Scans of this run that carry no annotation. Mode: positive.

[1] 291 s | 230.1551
large, above 15% of base peak: 230.154. small, below 15%: 202.123 196.134 171.081 109.065 143.070 201.091 185.096 199.087 157.101 195.102 137.060 171.117 169.101 169.086 183.102 125.060 143.086 151.076 179.071 203.107 173.096.

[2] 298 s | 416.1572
large, above 15% of base peak: 259.096 381.117 321.096 381.157 414.230 243.102 227.107 383.135 217.086 363.144 189.091 231.102 305.102 247.097 269.117 109.065 245.117 201.091 177.091 245.081 255.101 349.092.

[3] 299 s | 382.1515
large, above 15% of base peak: 382.152 380.207 380.243 229.086 189.091 173.097 380.165 243.102 217.086 304.118 215.107 287.091 259.096 201.091 350.124 257.117 364.138 303.121 231.102 365.120 293.114 261.112.

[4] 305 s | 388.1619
large, above 15% of base peak: 386.235 227.107 231.102 269.117 239.107 255.102 353.123 213.091 327.123 201.091 283.096 301.107 241.123 205.086 175.075 189.091 173.097 281.117 269.080 297.112 283.133 223.112.

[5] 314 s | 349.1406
large, above 15% of base peak: 320.113 333.132 245.117 231.102 217.086 273.111 229.086 215.107 189.091 173.096 203.107 229.122 259.096 292.118 219.102 201.091 247.097 291.123 187.076 213.091 245.081 159.081.

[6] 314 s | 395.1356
large, above 15% of base peak: 393.203 376.214 312.217 377.157 362.123 317.102 243.101 377.121 364.139 393.156 361.126 273.112 315.121 229.087 245.117 378.156 229.122 257.117 363.154 376.139 271.096 201.092.

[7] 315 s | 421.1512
large, above 15% of base peak: 421.150 227.106 215.107 299.127 239.107 403.141 405.158 257.117 404.171 255.102 389.131 285.111 197.096 243.101 343.116 297.111 271.097 404.134 241.085 273.111 315.122 86.097.

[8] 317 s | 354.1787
large, above 15% of base peak: 354.176 352.212 147.065. small, below 15%: 208.119 250.130 352.248 322.128 217.086 277.107 189.091 215.107 231.102 222.135 259.096 201.091 205.086 294.135 233.118 87.045 276.122 247.097 336.144.

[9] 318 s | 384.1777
large, above 15% of base peak: 351.143 247.097 275.091 201.091 231.102 307.118 203.107 319.118 245.117 189.091 335.112 273.113 289.107 261.112 293.100 353.121 291.123 215.107 281.117 253.086 327.122 229.086.

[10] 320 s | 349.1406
large, above 15% of base peak: 320.113 201.091 173.096 245.117 229.086 273.112 231.102 217.086 333.131 291.123 213.091 259.096 189.091 175.076 305.137 203.107 247.096 185.097 187.076 292.118 243.102 215.107.

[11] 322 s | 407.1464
large, above 15% of base peak: 391.140 142.087 243.102 287.128 215.107 315.122 347.147 299.127 331.116 376.139 213.091 201.091 217.086 271.096 257.117 390.156 229.087 227.107 273.113 289.106 301.107 231.102.

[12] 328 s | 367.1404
large, above 15% of base peak: 261.112 231.102 289.107 201.091 334.128 245.118 349.125 351.143 243.102 247.097 159.081 306.133 275.091 227.107 273.112 348.143 213.091 365.119 333.130 217.086 205.086 305.136.

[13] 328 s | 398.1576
large, above 15% of base peak: 365.123 365.160 261.112 189.091 363.144 349.128 201.091 321.131 305.101 215.107 233.081 231.101 259.097 383.131 367.138 217.086 381.153 289.107 277.107 199.112 303.123 337.126.

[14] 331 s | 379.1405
large, above 15% of base peak: 164.071 196.097 348.144 273.112 215.107 361.126 257.117 243.102 187.076 201.091 231.102 259.096 377.210 213.091 363.143 203.107 319.114 301.106 377.161 245.118 303.121 217.086.

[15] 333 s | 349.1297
large, above 15% of base peak: 289.106 243.102 271.097 215.107 201.091 227.107 245.117 273.112 185.096 231.102 331.117 229.086 203.107 213.091 303.122 259.133 173.096 157.101 271.133 318.132 347.201 257.117.

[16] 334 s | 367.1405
large, above 15% of base peak: 289.107 245.117 201.091 334.129 349.127 333.131 351.143 243.102 350.161 247.097 231.102 365.119 229.087 291.122 335.110 287.128 336.144 215.107 227.107 261.112 219.102 189.091.

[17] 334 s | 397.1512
large, above 15% of base peak: 363.143 379.138 364.140 381.154 231.102 319.117 347.111 366.119 257.117 303.122 361.128 301.107 349.127 215.107 217.086 229.122 273.113 201.091 243.102 333.132 259.096 361.164.

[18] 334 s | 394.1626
large, above 15% of base peak: 379.137 231.102 319.116 361.128 301.107 364.139 273.112 229.122 259.096 215.107 377.156 243.102 257.117 317.102 189.091 378.156 333.133 201.091 261.112 347.112 217.086 247.097.

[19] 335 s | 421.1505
large, above 15% of base peak: 421.147. small, below 15%: 405.155 419.220 403.139 299.128 243.102 269.117 343.116 419.260 345.131 361.126 359.148 315.120 404.171 239.106 283.096 241.122 329.101 285.112 225.091 215.107 297.112.

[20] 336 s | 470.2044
large, above 15% of base peak: 435.166 396.178 419.135 403.140 257.081 259.097 269.117 375.144 361.128 343.118 331.118 373.129 315.086 359.112 421.114 435.129 301.107 255.102 271.096 313.107 285.113 423.129.

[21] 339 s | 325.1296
large, above 15% of base peak: 247.097 325.126 265.106 292.117 205.086 309.132 203.107 219.102 189.091 293.100 187.076 191.107 307.117 294.134 233.080 177.091 217.086 249.112 264.122 231.102 173.096 147.080.

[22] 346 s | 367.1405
large, above 15% of base peak: 289.107 201.091 334.129 245.117 231.102 203.107 215.107 351.144 173.096 261.112 259.097 247.097 243.102 273.112 336.145 159.081 349.127 333.131 307.115 189.091 287.127 187.112.

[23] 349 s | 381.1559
large, above 15% of base peak: 303.122 348.144 243.102 363.143 347.147 350.123 365.159 245.117 257.118 217.086 289.106 215.107 331.117 201.091 261.112 259.097 205.087 285.112 317.138 241.123 227.107 321.133.

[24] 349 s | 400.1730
large, above 15% of base peak: 190.159 297.113 367.139 307.118 201.091 247.097 325.108 267.101 255.101 357.132 269.117 229.087 283.096 259.096 217.087 281.117 353.122 175.075 371.115 335.112 239.107 289.107.

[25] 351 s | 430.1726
large, above 15% of base peak: 335.111 395.134 395.170 231.102 285.112 259.097 281.118 393.155 381.119 189.091 217.086 213.091 273.112 245.117 289.107 363.145 315.123 219.102 227.106 379.140 428.279 307.118.

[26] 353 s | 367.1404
large, above 15% of base peak: 367.135 289.107 308.186 334.129 243.102 291.122 273.112 231.102 215.107 229.086 336.144 305.137 349.127 365.157 261.113 159.081 349.162 247.097 245.117 173.096 109.065 365.120.

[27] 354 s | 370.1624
large, above 15% of base peak: 337.128 323.113 277.107 295.118 239.107 327.123 267.102 189.091 311.129 305.102 253.123 225.091 263.092 217.087 211.112 269.117 163.076 251.107 213.092 313.107 285.113 267.137.

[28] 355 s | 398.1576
large, above 15% of base peak: 365.160 247.097 303.122 333.133 321.131 289.106 305.101 349.127 365.123 257.117 175.076 243.102 193.086 351.107 307.115 275.092 271.097 219.102 287.128 323.110 275.128 363.143.

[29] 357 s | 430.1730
large, above 15% of base peak: 381.116 395.134 83.050 231.102 335.112 301.107 243.102 109.065 315.123 203.070 247.096 363.143 135.081 305.138 253.122 371.149 261.112 269.081 307.117 151.076 219.102 319.118.

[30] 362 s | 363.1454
large, above 15% of base peak: 363.141 243.102 303.121 215.107 241.122 257.117 345.133 213.091 229.123 331.114 287.127 227.107 201.091 199.112 285.112 231.102 259.096 271.096 259.133 347.148 273.112 317.138.

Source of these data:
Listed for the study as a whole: Synechococcus, environmental samples
Instrument: Q Exactive HF-X
Preparation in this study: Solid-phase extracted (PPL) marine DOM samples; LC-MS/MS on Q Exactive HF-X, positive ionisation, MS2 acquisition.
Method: positive mode, MS2, Q Exactive HF-X
Title: DOM Interlab-LCMS 2021 - lab 18
